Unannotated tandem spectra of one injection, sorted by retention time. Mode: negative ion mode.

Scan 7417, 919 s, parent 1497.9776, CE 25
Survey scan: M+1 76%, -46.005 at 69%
78.9578[209]
96.9688[20]
152.9950[439]
279.2328[1000]
280.2349[71]
281.2485[211]
283.2447[18]
327.2340[81]
329.2494[28]
415.2259[401]
416.2298[42]
417.2383[41]
433.2363[157]
435.2518[21]
463.2278[27]
533.3075[18]
695.4659[86]
697.4823[159]
743.4697[141]
745.4796[65]
879.4612[51]
1497.9738[360]

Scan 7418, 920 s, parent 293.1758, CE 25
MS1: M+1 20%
156.0140[17]
180.8030[18]
193.1595[162]
220.1462[199]
221.1542[692]
236.1052[1000]
236.1332[27]
249.1847[83]
288.0246[23]
293.1779[608]

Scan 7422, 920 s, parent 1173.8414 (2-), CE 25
87.3598[15]
152.9953[55]
168.6170[16]
279.2329[1000]
280.2365[156]
281.2490[16]
301.2031[14]
301.2360[31]
415.2261[204]
416.2297[46]
488.1374[14]
592.3702[24]
592.8647[37]
723.4752[80]
723.9800[112]
724.4784[32]
749.0154[16]
1142.1221[16]
1167.7262[30]
1168.7472[30]
1305.2634[14]
1330.7410[14]

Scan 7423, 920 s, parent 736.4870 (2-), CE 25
79.5443[21]
100.0247[20]
104.9471[22]
118.5601[23]
127.5766[22]
145.9160[25]
152.3221[23]
152.9955[126]
279.2330[1000]
280.2365[105]
281.2484[95]
303.2332[102]
305.2483[302]
306.2508[33]
415.2258[167]
416.2283[38]
441.2428[34]
736.4933[44]

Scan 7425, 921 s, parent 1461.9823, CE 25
78.9578[130]
152.9950[279]
267.2330[118]
279.2329[1000]
293.2479[166]
294.7425[92]
403.2230[121]
415.2251[478]
433.2366[129]
683.4676[125]
693.2052[104]
695.4736[211]
875.0697[101]
1165.8890[132]
1167.2061[109]
1461.9746[372]

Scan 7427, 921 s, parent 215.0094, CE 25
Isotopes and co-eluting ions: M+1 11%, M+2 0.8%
214.9611[6]
215.0094[1000]
215.0485[5]
215.0586[9]
215.1278[10]

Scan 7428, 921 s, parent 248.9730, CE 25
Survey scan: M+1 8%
112.9843[8]
248.9729[1000]

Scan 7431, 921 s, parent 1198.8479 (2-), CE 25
152.9952[62]
253.2176[18]
279.2327[1000]
280.2362[145]
281.2458[29]
301.2245[44]
305.2516[11]
415.2259[206]
416.2288[46]
592.3630[23]
592.8666[29]
723.4789[109]
723.9806[129]
724.4833[31]
751.4888[20]
1167.7216[25]
1168.7341[27]

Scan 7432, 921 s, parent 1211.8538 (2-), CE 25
78.6746[19]
152.9948[74]
228.9377[32]
279.2328[1000]
280.2373[161]
281.2476[49]
298.1982[19]
303.2328[48]
305.2484[104]
405.0760[18]
415.2248[218]
416.2281[49]
592.8632[26]
723.4806[75]
723.9785[80]
736.4841[61]
736.9877[64]
1148.9833[18]
1167.7084[26]
1168.7291[30]
1773.8582[19]
2397.1646[21]

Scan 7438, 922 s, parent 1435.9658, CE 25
78.9580[175]
121.0446[32]
152.9950[396]
187.9280[32]
231.7718[41]
267.2330[245]
279.2329[1000]
301.2124[52]
396.9467[41]
403.2249[72]
415.2258[340]
421.2379[43]
433.2403[159]
637.0080[37]
683.4672[233]
695.4658[215]
705.8753[35]
751.4951[51]
1435.9596[331]

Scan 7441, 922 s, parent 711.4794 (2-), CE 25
105.6616[42]
129.4357[36]
147.2750[43]
151.7649[38]
152.9951[170]
157.3458[41]
183.2090[37]
230.0378[55]
253.2171[351]
254.2201[62]
279.2327[1000]
280.2369[152]
281.2481[455]
301.2172[59]
389.2063[83]
415.2267[218]
1328.3308[52]

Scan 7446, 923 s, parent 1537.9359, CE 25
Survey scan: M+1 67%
80.8471[142]
98.2962[145]
120.0821[132]
141.0286[134]
152.9946[143]
279.2325[832]
301.2337[231]
415.2271[168]
555.5173[141]
821.9326[152]
853.4347[346]
1013.6530[200]
1042.8965[161]
1047.4640[157]
1469.9429[1000]

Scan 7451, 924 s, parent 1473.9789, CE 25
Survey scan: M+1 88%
78.9579[197]
96.9684[23]
152.9950[348]
279.2327[1000]
280.2366[31]
281.2487[84]
303.2328[53]
305.2486[157]
415.2255[385]
417.2420[27]
433.2362[150]
441.2389[40]
459.2524[16]
695.4663[173]
697.4813[75]
719.4667[62]
721.4814[165]
777.5081[18]
831.4571[22]
855.4498[20]
857.4698[26]
1473.9789[333]

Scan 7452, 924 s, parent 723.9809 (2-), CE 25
152.9951[111]
279.2328[1000]
280.2361[157]
281.2478[86]
283.2647[15]
301.2305[21]
415.2254[179]
416.2303[36]
592.3658[13]
678.6774[12]
723.9809[18]
1167.7208[11]
1168.7236[16]

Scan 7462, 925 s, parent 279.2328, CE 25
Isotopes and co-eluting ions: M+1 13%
141.0644[20]
279.2328[1000]

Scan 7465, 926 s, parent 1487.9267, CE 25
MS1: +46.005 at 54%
110.9483[147]
152.9956[236]
187.7783[150]
240.0541[144]
249.2189[153]
279.2336[1000]
279.2669[134]
280.2360[177]
301.2243[615]
415.2256[331]
438.7623[158]
660.5403[175]
745.9304[161]
1487.9283[767]

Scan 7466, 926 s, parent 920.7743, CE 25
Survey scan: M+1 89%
84.9922[359]
225.1388[366]
301.2084[1000]
327.2311[969]
340.3077[503]
555.5704[433]
742.6157[490]

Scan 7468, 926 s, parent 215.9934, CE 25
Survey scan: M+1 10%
144.0083[17]
215.9930[1000]

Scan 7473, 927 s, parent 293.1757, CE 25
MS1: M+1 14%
144.8966[28]
193.1593[162]
207.1394[22]
220.1466[163]
221.1543[770]
233.8211[21]
236.0779[29]
236.0835[18]
236.1051[1000]
249.1854[100]
293.1774[581]

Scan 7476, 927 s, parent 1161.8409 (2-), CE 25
98.2734[38]
152.9953[114]
229.4696[30]
253.2170[106]
279.1982[50]
279.2329[1000]
280.2360[160]
281.2484[405]
282.2519[64]
293.0883[25]
389.2082[27]
415.2253[229]
416.2305[62]
417.2387[46]
579.8661[26]
711.4785[44]
711.9796[35]
724.4902[117]
724.9886[94]
725.5060[38]
980.9342[28]
1169.7439[24]

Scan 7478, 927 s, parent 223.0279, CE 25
161.0958[167]
179.0700[106]
179.1067[271]
181.1234[178]
204.2488[100]
220.8562[96]
223.0266[1000]

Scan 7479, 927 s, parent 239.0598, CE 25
86.9139[113]
86.9207[96]
144.9078[98]
195.1384[327]
195.1742[113]
223.0284[1000]

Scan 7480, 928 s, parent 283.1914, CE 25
104.1274[97]
168.0553[98]
209.8116[91]
243.2387[75]
244.8890[85]
247.0860[100]
265.1810[172]
281.1401[96]
283.1948[1000]

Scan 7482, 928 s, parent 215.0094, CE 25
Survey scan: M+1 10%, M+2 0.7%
214.9599[8]
215.0094[1000]
215.0482[6]
215.0574[5]
215.1275[9]

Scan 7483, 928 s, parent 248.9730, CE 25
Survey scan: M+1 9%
248.9730[1000]
249.0215[6]
249.0349[12]
249.1503[5]

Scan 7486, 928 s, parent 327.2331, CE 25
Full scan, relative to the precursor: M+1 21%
80.9006[115]
109.0492[104]
123.9533[114]
182.2020[127]
197.2111[117]
229.1950[124]
277.3197[115]
281.2509[110]
283.2441[494]
301.2354[355]
327.2302[1000]

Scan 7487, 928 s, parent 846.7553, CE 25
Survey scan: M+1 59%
135.0933[113]
279.2336[1000]
300.7060[155]
301.2194[393]
718.7039[132]
786.6552[303]
787.9200[123]
807.3809[126]

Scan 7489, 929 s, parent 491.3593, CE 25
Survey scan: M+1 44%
87.5399[142]
87.6616[177]
140.0203[142]
153.6628[149]
164.5010[151]
228.6299[158]
301.2216[1000]

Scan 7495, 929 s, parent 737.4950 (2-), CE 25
78.9580[14]
87.8289[12]
106.0749[16]
152.9950[123]
255.2318[27]
279.2329[1000]
280.2362[223]
281.2450[47]
301.2022[40]
301.2437[19]
303.2332[69]
305.2498[27]
306.2538[16]
307.2644[398]
308.2671[101]
415.2264[215]
416.2290[64]
443.2587[31]
606.8904[14]
1133.5483[16]
1168.7140[24]
1196.7473[16]

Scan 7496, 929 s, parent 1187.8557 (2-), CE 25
78.9577[18]
152.9951[122]
279.2329[1000]
280.2364[185]
281.2484[384]
282.2523[64]
301.2236[29]
307.2632[36]
415.2259[259]
416.2293[64]
417.2411[42]
592.3629[19]
592.8695[22]
593.3732[30]
593.8732[22]
724.4882[124]
724.9890[167]
725.4874[47]
737.4929[16]
1167.7272[21]
1168.7251[16]
1169.7385[29]

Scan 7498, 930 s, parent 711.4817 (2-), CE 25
84.6788[21]
117.3516[17]
140.5890[18]
152.9954[145]
253.2171[368]
254.2213[48]
255.2328[80]
279.2328[1000]
280.2358[120]
281.2484[429]
282.2515[26]
301.2010[45]
301.2384[44]
303.5390[20]
389.2126[95]
415.2257[189]
416.2308[42]
417.2397[39]
610.4790[22]
711.4774[60]
1123.0044[22]

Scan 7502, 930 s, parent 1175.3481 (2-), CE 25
152.9953[115]
253.2173[106]
254.2200[20]
255.2323[24]
279.2329[1000]
280.2361[192]
281.2485[409]
282.2530[68]
307.2634[29]
389.2100[37]
415.2255[233]
416.2279[59]
417.2406[45]
592.3646[18]
593.3723[37]
711.4772[63]
711.9819[75]
724.4885[67]
724.9875[107]
725.4854[27]
737.4998[27]
1167.7283[17]

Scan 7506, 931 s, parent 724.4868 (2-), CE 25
152.9950[108]
279.2328[1000]
280.2362[132]
281.2484[387]
282.2519[33]
415.2256[220]
416.2292[33]
417.2411[36]
592.3688[11]
593.3728[22]
593.8754[10]
724.4874[58]
753.5032[10]
1167.7339[13]
1169.7358[21]
1170.7495[10]

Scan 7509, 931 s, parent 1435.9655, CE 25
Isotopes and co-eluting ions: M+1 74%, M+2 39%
78.9581[212]
85.9464[102]
152.9952[427]
267.2328[294]
279.2328[1000]
415.2278[366]
421.2436[101]
521.7023[118]
524.6920[119]
652.8233[107]
683.4647[204]
836.2097[123]
888.6164[136]
933.8453[126]
1170.3829[114]
1435.9629[431]

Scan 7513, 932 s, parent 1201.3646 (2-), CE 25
152.9950[101]
279.2329[1000]
280.2367[184]
281.2483[119]
282.2519[25]
305.2488[88]
306.2517[25]
307.2642[316]
308.2683[51]
415.2258[228]
416.2297[60]
417.2411[25]
443.2578[33]
461.2471[13]
593.8809[13]
737.4933[130]
737.9966[157]
738.4992[48]
1167.7208[20]
1168.7325[14]
1169.7267[14]
1195.7612[26]

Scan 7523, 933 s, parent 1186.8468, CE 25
78.9577[30]
152.9950[150]
279.2328[1000]
280.2360[98]
281.2476[36]
301.2312[45]
415.2256[176]
416.2310[28]
433.2375[28]
434.2381[16]
592.3653[25]
592.8655[12]
723.4764[40]
723.9848[36]
751.4902[15]
1167.7318[16]
1168.7256[11]

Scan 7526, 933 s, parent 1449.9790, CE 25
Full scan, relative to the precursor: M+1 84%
78.9579[185]
96.9684[23]
152.9950[331]
279.2329[1000]
280.2366[40]
281.2484[216]
301.2214[10]
415.2256[411]
416.2302[17]
417.2406[49]
433.2361[148]
435.2511[13]
695.4666[236]
696.4683[23]
697.4813[236]
751.4924[25]
753.5077[27]
831.4589[28]
833.4744[26]
1449.9797[263]

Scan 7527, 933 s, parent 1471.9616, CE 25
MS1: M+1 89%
78.9578[63]
152.9950[194]
254.9436[24]
279.2328[998]
280.2364[38]
281.2484[213]
303.2336[17]
415.2256[305]
416.2311[19]
417.2413[41]
433.2365[25]
591.2149[29]
695.4672[26]
719.4655[15]
853.4397[247]
854.4496[25]
855.4566[259]
887.4907[15]
1191.7202[18]
1207.7131[21]
1209.7439[34]
1471.9618[1000]

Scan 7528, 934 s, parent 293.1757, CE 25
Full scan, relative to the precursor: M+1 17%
80.0888[25]
193.1590[131]
220.1472[143]
221.1543[663]
235.1327[22]
236.1052[1000]
236.1333[26]
249.1860[85]
293.1775[589]

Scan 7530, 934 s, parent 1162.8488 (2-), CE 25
152.9947[98]
253.2180[24]
279.2329[1000]
280.2366[180]
281.2483[400]
282.2526[75]
301.2056[61]
301.2466[38]
308.5942[18]
415.2257[254]
416.2299[57]
417.2420[53]
593.3659[35]
593.8778[17]
625.9296[19]
724.4862[134]
724.9886[149]
725.4956[53]
1167.7173[25]
1168.7314[22]
1169.7458[25]
1170.7366[19]

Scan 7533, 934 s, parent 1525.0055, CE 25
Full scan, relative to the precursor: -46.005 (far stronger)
78.9580[487]
104.6156[221]
152.9949[680]
190.6698[216]
231.5035[308]
237.0566[230]
279.2331[1000]
293.2947[259]
307.2639[230]
414.7775[247]
415.2247[599]
526.5040[231]
1395.0629[263]

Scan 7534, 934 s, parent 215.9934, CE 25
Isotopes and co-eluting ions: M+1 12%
144.0083[21]
215.9931[1000]

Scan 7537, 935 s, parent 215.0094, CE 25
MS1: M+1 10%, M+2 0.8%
214.9599[6]
215.0093[1000]
215.0484[6]
215.0581[9]
215.1275[7]

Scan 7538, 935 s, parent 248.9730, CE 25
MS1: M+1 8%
248.9729[1000]
249.0361[13]
249.1498[6]

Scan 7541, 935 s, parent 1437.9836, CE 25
78.9579[354]
152.9950[735]
217.2599[105]
267.2324[367]
279.2327[1000]
280.2353[369]
281.2484[277]
403.2273[153]
415.2278[444]
416.2304[184]
422.2400[142]
433.2348[191]
683.4708[108]
697.4707[199]
698.4834[203]
732.6633[101]

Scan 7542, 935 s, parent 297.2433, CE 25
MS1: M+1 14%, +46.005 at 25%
110.0228[25]
297.2431[1000]

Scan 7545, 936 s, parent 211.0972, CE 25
123.0804[261]
139.1118[238]
149.0961[231]
167.0714[347]
167.1074[739]
167.1431[733]
178.8570[554]
211.0975[1000]

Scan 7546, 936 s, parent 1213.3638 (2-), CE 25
152.9951[113]
279.2328[1000]
280.2360[192]
281.2484[296]
282.2526[51]
305.2483[51]
307.2643[133]
308.2684[22]
415.2255[260]
416.2291[57]
417.2411[38]
592.3633[23]
593.3746[22]
593.8766[16]
724.4875[90]
724.9886[94]
725.4885[21]
737.4925[79]
737.9957[87]
738.4964[22]
1167.7345[17]
1169.7339[18]

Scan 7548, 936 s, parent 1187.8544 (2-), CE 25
78.9580[20]
152.9951[135]
253.2172[36]
279.2328[1000]
279.2833[18]
280.2358[206]
281.2483[356]
282.2522[51]
301.2416[26]
307.2648[21]
415.2251[266]
416.2289[65]
417.2409[50]
593.8770[17]
711.9724[21]
712.4838[18]
724.4859[97]
724.9902[108]
725.4922[25]
1168.7136[22]
1169.7346[18]
1170.7334[22]

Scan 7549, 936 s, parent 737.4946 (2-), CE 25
152.9951[117]
231.7641[11]
255.2326[11]
279.2328[1000]
279.2610[11]
280.2364[118]
281.2486[154]
282.2536[12]
305.2488[136]
306.2518[19]
307.2241[13]
307.2640[301]
308.2672[36]
415.2256[246]
416.2292[37]
417.2386[17]
441.2404[18]
443.2583[17]
606.3777[13]
606.8774[11]
737.4924[68]
1195.7601[20]

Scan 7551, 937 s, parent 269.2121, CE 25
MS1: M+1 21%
225.2214[56]
269.2117[1000]

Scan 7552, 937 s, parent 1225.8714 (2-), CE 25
142.0144[32]
152.9951[90]
228.9454[50]
279.2328[1000]
279.7209[35]
280.2358[188]
281.2485[247]
282.2508[47]
301.2315[45]
305.2476[156]
307.2650[242]
308.2670[65]
415.2252[212]
416.2307[67]
416.8157[34]
475.5302[35]
639.0146[31]
737.4955[117]
737.9963[138]
738.4997[36]
1695.0614[39]
2161.8669[45]

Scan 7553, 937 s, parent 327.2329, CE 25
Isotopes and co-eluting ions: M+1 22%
75.0077[255]
92.1200[156]
168.0463[181]
202.8492[131]
244.2804[140]
283.2433[572]
301.2174[372]
327.2286[1000]

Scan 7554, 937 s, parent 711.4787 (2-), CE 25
77.4010[45]
96.9419[43]
131.1416[45]
148.2861[50]
152.9949[102]
212.8208[51]
230.8730[65]
253.2165[389]
255.2327[73]
256.2336[60]
279.2329[1000]
280.2368[268]
281.2482[462]
282.2521[116]
282.8649[61]
301.2317[164]
389.2106[92]
415.2264[214]
416.2289[59]
495.1872[68]
582.6346[54]
657.8693[53]

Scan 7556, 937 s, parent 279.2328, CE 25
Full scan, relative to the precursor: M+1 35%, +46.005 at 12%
132.8971[21]
279.2327[1000]

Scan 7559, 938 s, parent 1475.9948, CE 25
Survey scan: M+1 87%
78.9579[209]
96.9685[20]
152.9950[367]
279.2328[1000]
280.2361[30]
281.2482[88]
305.2487[87]
307.2641[151]
415.2256[417]
417.2411[27]
433.2360[156]
441.2415[30]
443.2561[35]
695.4664[200]
697.4802[77]
721.4819[76]
723.4968[196]
751.4897[21]
779.5262[19]
831.4618[23]
859.4844[22]
1475.9935[309]

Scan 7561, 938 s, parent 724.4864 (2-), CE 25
152.9950[105]
279.2328[1000]
280.2361[137]
281.2484[364]
282.2515[35]
301.2229[15]
415.2257[216]
416.2282[33]
417.2411[37]
593.3735[14]
724.4858[44]
1167.7257[13]
1169.7426[20]

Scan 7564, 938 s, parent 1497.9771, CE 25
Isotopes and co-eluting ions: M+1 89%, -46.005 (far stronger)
78.9580[139]
152.9950[288]
279.2327[1000]
280.2357[57]
281.2493[168]
284.0121[37]
301.2068[70]
305.2516[54]
307.2645[119]
415.2260[398]
433.2322[74]
461.7139[36]
695.4687[35]
697.4811[49]
743.4709[48]
756.8369[40]
853.4376[143]
855.4601[61]
879.4512[69]
881.4720[163]
1300.3698[35]
1497.9780[918]

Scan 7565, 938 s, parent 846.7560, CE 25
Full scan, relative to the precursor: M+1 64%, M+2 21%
78.0364[33]
91.9046[35]
131.8964[30]
144.8862[32]
176.0919[38]
255.2353[50]
281.2483[1000]
301.2160[111]
786.6576[117]

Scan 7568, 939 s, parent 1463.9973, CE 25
78.9579[199]
110.9387[36]
152.9951[356]
279.2329[1000]
281.2463[39]
295.2650[176]
415.2255[444]
433.2362[163]
604.3546[39]
695.4694[217]
711.4971[259]
1014.0980[43]
1463.9928[323]

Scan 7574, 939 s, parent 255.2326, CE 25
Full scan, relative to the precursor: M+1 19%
219.8451[71]
255.2325[1000]

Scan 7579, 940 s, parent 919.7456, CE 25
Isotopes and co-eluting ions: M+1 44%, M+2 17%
87.9113[81]
106.9177[66]
132.1207[84]
144.8958[76]
255.2332[716]
281.2487[1000]
301.3161[75]
442.0241[73]
741.6054[205]

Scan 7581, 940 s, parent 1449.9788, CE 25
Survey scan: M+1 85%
78.9578[191]
96.9684[28]
152.9950[342]
161.1073[12]
279.2327[1000]
280.2362[57]
281.2482[200]
415.2254[386]
416.2288[23]
417.2405[55]
433.2359[146]
435.2512[16]
695.4659[240]
696.4702[33]
697.4810[240]
751.4946[24]
753.5077[25]
831.4590[21]
833.4747[26]
1449.9788[299]

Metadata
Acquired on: Thermo Q Exactive Plus Orbitrap
Run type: pooled QC
Method: negative mode, reversed phase C18
This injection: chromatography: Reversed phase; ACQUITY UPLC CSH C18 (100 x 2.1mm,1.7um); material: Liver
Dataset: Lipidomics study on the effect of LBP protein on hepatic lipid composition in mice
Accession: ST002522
